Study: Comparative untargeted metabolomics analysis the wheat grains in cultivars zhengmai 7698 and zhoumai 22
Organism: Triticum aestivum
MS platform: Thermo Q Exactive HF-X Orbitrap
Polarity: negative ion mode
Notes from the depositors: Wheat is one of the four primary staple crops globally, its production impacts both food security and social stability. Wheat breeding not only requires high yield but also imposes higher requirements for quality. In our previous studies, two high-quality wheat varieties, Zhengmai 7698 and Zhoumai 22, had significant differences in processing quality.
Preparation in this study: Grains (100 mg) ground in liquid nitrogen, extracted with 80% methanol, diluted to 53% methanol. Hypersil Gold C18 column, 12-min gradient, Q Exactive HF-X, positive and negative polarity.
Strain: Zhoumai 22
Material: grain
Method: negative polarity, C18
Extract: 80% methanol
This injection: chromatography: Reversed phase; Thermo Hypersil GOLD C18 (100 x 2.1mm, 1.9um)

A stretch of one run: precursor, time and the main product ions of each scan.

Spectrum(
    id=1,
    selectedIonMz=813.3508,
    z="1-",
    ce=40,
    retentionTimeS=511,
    peak_list={141.0949: 28, 221.7481: 47, 255.2356: 27, 279.2369: 85, 280.9113: 27, 300.9428: 33, 301.0014: 100, 316.0680: 27}
)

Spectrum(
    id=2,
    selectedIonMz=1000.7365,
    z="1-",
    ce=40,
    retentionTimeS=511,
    peak_list={78.9585: 10, 95.9314: 6, 279.2331: 100, 300.9763: 38, 301.0183: 12, 412.0424: 6, 459.8292: 6, 709.8568: 12, 709.9852: 7, 945.0678: 6, 1000.7385: 69}
)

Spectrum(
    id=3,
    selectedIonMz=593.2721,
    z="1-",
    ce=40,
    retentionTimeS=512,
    peak_list={62.0470: 4, 78.9579: 36, 96.9692: 7, 131.1201: 4, 152.9949: 43, 161.9795: 5, 215.0394: 29, 215.0655: 18, 241.0157: 14, 277.2180: 39, 282.8806: 4, 300.9847: 13, 315.0513: 4, 375.7360: 4, 558.3359: 4, 593.2737: 100}
)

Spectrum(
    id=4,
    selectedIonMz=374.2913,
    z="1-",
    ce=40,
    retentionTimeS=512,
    peak_list={70.0289: 3, 74.0236: 12, 85.9084: 3, 102.9558: 22, 112.9855: 4, 118.0509: 8, 132.8891: 3, 225.2247: 7, 238.9333: 5, 253.2189: 4, 255.2363: 10, 300.9941: 6, 304.3344: 3, 356.2856: 5, 358.0190: 4, 374.2915: 100}
)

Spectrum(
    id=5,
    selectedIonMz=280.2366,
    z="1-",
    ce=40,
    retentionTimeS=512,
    peak_list={76.0605: 3, 96.9591: 13, 145.0544: 2, 181.8242: 2, 192.9583: 2, 213.9587: 12, 213.9849: 28, 280.2365: 100}
)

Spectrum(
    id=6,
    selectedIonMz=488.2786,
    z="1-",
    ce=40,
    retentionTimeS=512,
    peak_list={78.9583: 13, 141.9585: 7, 148.9573: 8, 248.0798: 8, 277.2173: 100, 301.0053: 19, 488.2798: 62}
)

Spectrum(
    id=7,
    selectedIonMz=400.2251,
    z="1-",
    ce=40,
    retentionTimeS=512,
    peak_list={67.9552: 8, 78.9579: 100, 96.9691: 13, 133.1096: 7, 149.9573: 7, 192.0520: 8, 256.1684: 8, 300.9602: 9, 301.0019: 63}
)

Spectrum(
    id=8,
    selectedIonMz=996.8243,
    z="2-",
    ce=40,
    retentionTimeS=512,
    peak_list={137.0754: 20, 193.5556: 19, 221.7411: 36, 221.7618: 31, 300.9814: 100, 301.0389: 27, 710.4010: 24, 1243.8811: 25, 1534.6953: 23}
)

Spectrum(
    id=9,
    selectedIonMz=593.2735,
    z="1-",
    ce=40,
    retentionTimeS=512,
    peak_list={65.9185: 4, 76.9265: 3, 78.9578: 34, 96.9685: 7, 152.9951: 41, 178.9646: 3, 188.9931: 3, 230.7982: 3, 241.0124: 19, 277.2174: 34, 300.9957: 25, 315.0502: 6, 413.2078: 4, 482.5468: 3, 593.2740: 100}
)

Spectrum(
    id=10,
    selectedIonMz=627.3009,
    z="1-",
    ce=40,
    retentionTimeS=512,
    peak_list={191.0189: 37, 254.1810: 45, 300.9783: 100, 301.0140: 67}
)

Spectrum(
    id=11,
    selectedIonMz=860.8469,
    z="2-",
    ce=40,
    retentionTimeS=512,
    peak_list={152.9950: 35, 159.1908: 16, 196.4799: 16, 216.8765: 18, 223.0006: 20, 231.6392: 19, 241.0112: 58, 253.9827: 15, 279.2333: 63, 280.2353: 40, 281.2507: 91, 282.2518: 51, 301.0004: 100, 317.7400: 16, 709.5100: 39, 904.9561: 18}
)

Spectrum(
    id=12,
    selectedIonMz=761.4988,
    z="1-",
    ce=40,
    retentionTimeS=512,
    peak_list={119.0422: 32, 119.9737: 31, 221.7546: 67, 279.2354: 76, 300.9790: 100, 301.0293: 35, 360.7868: 38}
)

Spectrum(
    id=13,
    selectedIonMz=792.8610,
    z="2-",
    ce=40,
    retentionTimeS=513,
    peak_list={112.9845: 88, 272.6682: 19, 277.1324: 18, 300.9628: 42, 301.0042: 100, 312.8035: 20, 709.6743: 46, 819.6839: 18, 1156.1481: 20}
)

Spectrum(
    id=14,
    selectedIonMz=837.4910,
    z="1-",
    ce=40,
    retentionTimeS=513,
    peak_list={191.1740: 10, 216.2103: 100, 223.0749: 9, 279.2323: 51, 301.0007: 21, 589.1428: 11, 602.6230: 10, 616.4854: 10, 636.3496: 11}
)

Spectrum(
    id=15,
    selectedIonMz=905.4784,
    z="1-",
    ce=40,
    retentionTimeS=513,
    peak_list={64.7880: 9, 75.5083: 9, 80.4884: 9, 86.0755: 9, 170.5824: 8, 180.7774: 8, 213.6653: 100, 213.6916: 61, 257.5934: 9, 275.6219: 12, 300.9875: 49}
)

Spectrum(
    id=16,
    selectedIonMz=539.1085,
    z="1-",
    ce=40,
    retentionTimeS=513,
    peak_list={86.0256: 7, 112.9846: 100, 180.9745: 13, 199.1727: 31, 248.9634: 16, 267.1581: 33, 300.9700: 22, 301.0115: 15, 335.1498: 10, 338.9867: 7, 433.9991: 7}
)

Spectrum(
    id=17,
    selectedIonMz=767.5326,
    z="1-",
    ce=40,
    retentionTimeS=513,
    peak_list={78.9584: 26, 152.9959: 32, 212.9652: 23, 255.2360: 38, 271.9973: 21, 276.2192: 22, 277.2218: 70, 279.2373: 100, 300.9686: 88, 301.0124: 81, 710.7794: 63}
)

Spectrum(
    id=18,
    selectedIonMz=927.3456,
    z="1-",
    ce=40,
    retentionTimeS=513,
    peak_list={93.9425: 23, 120.0333: 23, 169.8438: 27, 299.9555: 28, 300.9891: 100, 468.1586: 30, 726.1273: 27}
)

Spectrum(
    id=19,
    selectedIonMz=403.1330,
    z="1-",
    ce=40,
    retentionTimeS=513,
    peak_list={56.0700: 6, 112.9846: 100, 115.9204: 10, 130.9439: 11, 199.1703: 83, 214.7693: 11, 221.7534: 18, 267.1581: 69, 300.9935: 17, 318.9597: 7, 335.2204: 40, 342.9950: 8, 382.9948: 11}
)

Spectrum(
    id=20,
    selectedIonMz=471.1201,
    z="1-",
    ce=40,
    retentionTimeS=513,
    peak_list={55.9926: 5, 81.9198: 5, 112.9846: 100, 130.9439: 6, 135.8865: 5, 152.1039: 5, 180.9739: 6, 199.1700: 47, 221.0851: 6, 267.1569: 44, 300.9926: 32, 335.1500: 11, 335.2234: 11}
)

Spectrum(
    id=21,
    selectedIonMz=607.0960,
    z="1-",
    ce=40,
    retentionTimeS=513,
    peak_list={180.7952: 21, 182.1405: 23, 248.9640: 21, 288.7259: 21, 300.9656: 37, 301.0063: 100, 450.2874: 23}
)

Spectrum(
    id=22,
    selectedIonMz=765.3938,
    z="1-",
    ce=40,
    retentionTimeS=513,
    peak_list={118.9975: 12, 146.1557: 14, 269.2121: 15, 300.9820: 100, 477.1169: 13, 711.1303: 23, 711.2536: 16}
)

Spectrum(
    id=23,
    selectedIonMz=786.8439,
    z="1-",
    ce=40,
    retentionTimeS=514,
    peak_list={300.9953: 100, 302.3045: 12, 617.5240: 12, 662.2076: 13, 711.1548: 21}
)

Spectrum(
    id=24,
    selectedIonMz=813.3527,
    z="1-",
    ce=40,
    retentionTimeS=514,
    peak_list={76.8831: 13, 90.9719: 14, 137.0867: 14, 224.9964: 15, 233.0625: 14, 267.8320: 14, 279.2360: 23, 300.9871: 100, 466.9780: 15, 711.3486: 28}
)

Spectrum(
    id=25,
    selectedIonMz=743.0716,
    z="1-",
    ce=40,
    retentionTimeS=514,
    peak_list={62.0497: 13, 78.9583: 18, 176.1280: 12, 221.7495: 24, 255.2368: 42, 259.9778: 12, 279.2323: 100, 300.9406: 13, 300.9996: 44, 465.9129: 13, 502.7749: 13}
)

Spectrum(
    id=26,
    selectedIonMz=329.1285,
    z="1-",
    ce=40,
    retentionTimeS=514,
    peak_list={90.9333: 6, 118.9665: 9, 146.9241: 7, 146.9621: 7, 160.9780: 9, 172.9776: 4, 192.9298: 4, 199.1722: 10, 201.1332: 3, 240.9901: 5, 288.9942: 6, 297.1062: 7, 299.1175: 24, 300.9844: 12, 301.1335: 16, 309.0008: 4, 313.1002: 5, 329.1285: 100}
)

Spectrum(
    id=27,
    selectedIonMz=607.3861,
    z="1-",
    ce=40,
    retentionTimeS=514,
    peak_list={59.0615: 11, 112.9854: 25, 216.8485: 100, 300.9728: 16, 301.0050: 15, 524.0549: 15}
)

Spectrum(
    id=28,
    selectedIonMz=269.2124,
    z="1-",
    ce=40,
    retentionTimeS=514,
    peak_list={57.0335: 6, 59.0127: 27, 82.9529: 4, 104.9837: 8, 116.9957: 6, 132.9789: 9, 197.1929: 10, 200.8840: 5, 204.9941: 5, 209.0043: 6, 228.9918: 12, 248.9981: 20, 269.2127: 100}
)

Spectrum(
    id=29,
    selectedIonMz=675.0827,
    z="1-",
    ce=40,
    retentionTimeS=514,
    peak_list={217.9967: 100, 218.0232: 66, 246.1834: 25, 254.2455: 22, 300.9710: 27, 301.0030: 51, 403.7425: 24}
)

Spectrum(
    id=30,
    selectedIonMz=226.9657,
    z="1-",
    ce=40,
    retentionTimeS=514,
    peak_list={86.9932: 9, 92.9951: 5, 102.9882: 11, 114.9875: 17, 130.9825: 83, 142.9928: 10, 158.9778: 100, 162.9995: 7, 178.9915: 12, 206.9887: 8, 207.0076: 5}
)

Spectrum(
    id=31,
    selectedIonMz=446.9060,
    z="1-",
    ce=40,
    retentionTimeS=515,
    peak_list={118.9669: 4, 146.9603: 46, 174.9555: 100, 215.7697: 5, 215.7963: 5, 242.9435: 48, 310.9316: 8}
)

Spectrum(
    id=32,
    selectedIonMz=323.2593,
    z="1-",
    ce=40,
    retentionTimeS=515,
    peak_list={89.9066: 2, 186.9395: 2, 199.0011: 2, 199.1340: 4, 211.1371: 2, 216.9913: 4, 223.1728: 8, 229.2312: 2, 254.9296: 3, 254.9908: 2, 255.2007: 2, 255.2360: 4, 262.9960: 3, 282.9837: 2, 300.9789: 7, 302.9928: 6, 305.2485: 16, 323.2593: 100}
)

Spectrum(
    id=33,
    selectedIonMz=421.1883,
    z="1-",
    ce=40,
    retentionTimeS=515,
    peak_list={80.9645: 5, 96.9590: 28, 120.9619: 4, 148.9564: 13, 216.9466: 5, 284.9357: 7, 301.0041: 9, 353.2007: 100}
)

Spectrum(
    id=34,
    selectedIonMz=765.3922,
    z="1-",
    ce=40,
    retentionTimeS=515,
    peak_list={192.2448: 31, 231.2508: 26, 241.9810: 24, 300.9703: 100, 301.0125: 60, 387.8340: 30, 526.2932: 26, 711.0067: 61}
)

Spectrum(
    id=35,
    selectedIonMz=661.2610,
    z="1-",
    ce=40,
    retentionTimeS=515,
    peak_list={65.0919: 17, 66.0654: 15, 81.0980: 17, 152.9957: 28, 259.7350: 17, 300.9730: 100, 301.0158: 46, 547.2982: 19}
)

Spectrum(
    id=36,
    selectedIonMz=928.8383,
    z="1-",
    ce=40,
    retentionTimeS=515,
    peak_list={131.9445: 11, 160.9098: 14, 300.9915: 100, 501.7058: 13, 710.6127: 29}
)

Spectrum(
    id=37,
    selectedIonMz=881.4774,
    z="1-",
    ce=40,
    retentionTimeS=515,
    peak_list={79.0778: 32, 162.0151: 32, 221.7406: 64, 221.7625: 53, 300.9640: 46, 301.0181: 100, 541.1238: 36, 710.6177: 37, 733.2556: 34}
)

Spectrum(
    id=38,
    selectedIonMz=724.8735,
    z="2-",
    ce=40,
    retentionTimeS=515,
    peak_list={112.9838: 45, 123.2570: 14, 239.4821: 12, 259.6122: 15, 279.2324: 56, 280.2359: 45, 292.7376: 15, 300.9897: 100, 316.9476: 18, 397.1364: 76, 398.1414: 65, 415.1476: 13, 416.1493: 27, 678.3773: 48, 704.7033: 14, 710.6443: 36, 744.0703: 16, 839.4732: 13}
)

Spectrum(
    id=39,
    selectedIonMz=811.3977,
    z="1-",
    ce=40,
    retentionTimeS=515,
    peak_list={90.9606: 11, 193.1663: 12, 214.7887: 100, 214.8152: 65, 223.8062: 13, 300.9803: 42, 419.4629: 17}
)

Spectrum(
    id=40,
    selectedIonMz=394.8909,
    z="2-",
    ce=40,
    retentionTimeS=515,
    peak_list={62.4317: 13, 95.7699: 7, 102.9476: 53, 112.9856: 8, 123.4115: 7, 146.9377: 92, 149.5406: 7, 152.9963: 8, 174.9568: 10, 190.9279: 99, 203.2593: 7, 214.1080: 100, 258.9191: 18, 300.9852: 25, 326.1910: 11, 374.9942: 9, 422.7282: 6, 641.6599: 7}
)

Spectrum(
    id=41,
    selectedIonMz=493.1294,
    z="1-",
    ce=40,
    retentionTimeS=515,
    peak_list={112.9850: 4, 174.9571: 5, 213.9910: 39, 214.0171: 16, 254.0587: 100, 288.9390: 6, 300.9926: 16, 348.1178: 4, 493.1360: 6}
)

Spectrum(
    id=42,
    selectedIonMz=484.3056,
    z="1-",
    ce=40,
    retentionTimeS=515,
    peak_list={139.1544: 11, 267.0815: 12, 300.9785: 60, 301.0193: 17, 312.2912: 100, 484.3057: 21}
)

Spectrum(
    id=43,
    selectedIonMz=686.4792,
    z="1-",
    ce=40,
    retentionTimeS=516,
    peak_list={152.9960: 26, 157.9768: 19, 168.8542: 17, 227.2015: 100, 279.2378: 38, 300.9845: 35, 494.7901: 25, 533.2714: 19, 686.4891: 70}
)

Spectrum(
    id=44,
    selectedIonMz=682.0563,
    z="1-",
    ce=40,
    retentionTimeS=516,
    peak_list={159.9110: 10, 179.0490: 10, 300.9825: 100, 408.4351: 12, 539.0444: 12}
)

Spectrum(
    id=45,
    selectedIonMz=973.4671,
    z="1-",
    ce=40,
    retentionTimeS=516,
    peak_list={83.8669: 18, 138.0176: 16, 184.1146: 16, 300.9984: 100, 710.3343: 26}
)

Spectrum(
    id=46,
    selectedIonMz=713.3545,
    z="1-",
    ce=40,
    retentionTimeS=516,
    peak_list={172.1302: 28, 201.8429: 22, 281.2544: 28, 300.9982: 100}
)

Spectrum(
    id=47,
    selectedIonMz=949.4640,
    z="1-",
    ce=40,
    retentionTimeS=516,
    peak_list={103.1424: 22, 122.8879: 23, 173.9835: 25, 221.7613: 49, 300.9845: 100, 301.0372: 28, 477.3198: 24, 495.8582: 26, 710.7427: 27, 798.5714: 31, 838.3728: 25}
)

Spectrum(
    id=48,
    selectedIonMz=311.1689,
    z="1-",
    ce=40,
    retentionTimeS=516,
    peak_list={118.9652: 3, 146.9603: 22, 174.9554: 41, 183.0115: 26, 184.0194: 9, 216.0096: 3, 242.9434: 3, 243.1964: 3, 311.1688: 100}
)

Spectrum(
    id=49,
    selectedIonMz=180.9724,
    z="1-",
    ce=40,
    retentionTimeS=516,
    peak_list={112.9846: 100}
)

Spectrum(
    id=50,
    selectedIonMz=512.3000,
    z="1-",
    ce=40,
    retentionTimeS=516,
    peak_list={77.0076: 5, 78.9584: 13, 102.9567: 6, 104.9536: 6, 112.9850: 5, 118.1272: 4, 153.0861: 5, 168.0446: 5, 214.2070: 33, 214.2336: 35, 224.0715: 7, 227.2016: 100, 240.9326: 5, 267.3320: 5, 301.0056: 15, 378.2906: 5, 452.2785: 92}
)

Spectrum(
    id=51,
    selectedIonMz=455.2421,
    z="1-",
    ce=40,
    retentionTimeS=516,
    peak_list={78.9585: 12, 112.9846: 26, 114.9899: 12, 152.9950: 30, 180.9733: 5, 227.2016: 100, 248.9632: 4, 250.9680: 7, 300.9805: 16, 455.2404: 81}
)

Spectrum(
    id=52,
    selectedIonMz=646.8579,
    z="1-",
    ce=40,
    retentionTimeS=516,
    peak_list={69.0034: 5, 139.1135: 6, 213.8293: 100, 248.1099: 6, 300.9942: 28, 338.3861: 6, 547.1077: 6}
)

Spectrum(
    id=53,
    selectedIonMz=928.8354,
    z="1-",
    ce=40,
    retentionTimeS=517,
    peak_list={67.0631: 26, 70.0576: 25, 92.0588: 25, 138.0108: 30, 197.0489: 27, 221.7457: 56, 221.7680: 24, 300.9464: 27, 300.9951: 100, 301.0499: 24, 342.8003: 26, 712.9190: 25}
)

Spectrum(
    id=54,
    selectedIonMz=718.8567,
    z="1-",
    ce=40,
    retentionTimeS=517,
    peak_list={268.7177: 36, 300.9724: 100, 301.0124: 84, 506.7165: 39}
)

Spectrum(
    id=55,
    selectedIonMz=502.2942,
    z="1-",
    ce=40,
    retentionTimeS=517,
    peak_list={78.9578: 16, 224.0692: 9, 277.2174: 100, 300.9843: 8, 502.2947: 56}
)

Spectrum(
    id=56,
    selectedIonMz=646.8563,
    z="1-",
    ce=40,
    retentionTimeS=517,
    peak_list={171.8076: 16, 300.9927: 100, 438.0529: 19, 477.0803: 18}
)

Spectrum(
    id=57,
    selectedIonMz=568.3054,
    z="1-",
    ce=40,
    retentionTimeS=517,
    peak_list={128.0354: 24, 143.0461: 14, 159.9814: 10, 160.0083: 9, 218.8978: 8, 245.9550: 10, 300.9754: 45, 301.0167: 16, 437.4469: 9, 516.3135: 12, 534.3251: 20, 568.3046: 100}
)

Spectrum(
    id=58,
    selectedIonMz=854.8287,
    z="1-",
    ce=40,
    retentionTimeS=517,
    peak_list={87.0298: 14, 300.9895: 100, 455.3631: 17, 710.5289: 29}
)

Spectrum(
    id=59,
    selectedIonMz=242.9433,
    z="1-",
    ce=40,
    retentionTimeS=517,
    peak_list={118.9652: 14, 146.9603: 69, 174.9555: 100, 197.1908: 6, 215.0390: 4}
)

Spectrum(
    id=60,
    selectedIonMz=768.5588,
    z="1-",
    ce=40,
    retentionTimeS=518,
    peak_list={78.9585: 15, 152.9956: 16, 215.9945: 100, 279.2375: 30, 281.2516: 25, 300.9891: 39, 309.2831: 18}
)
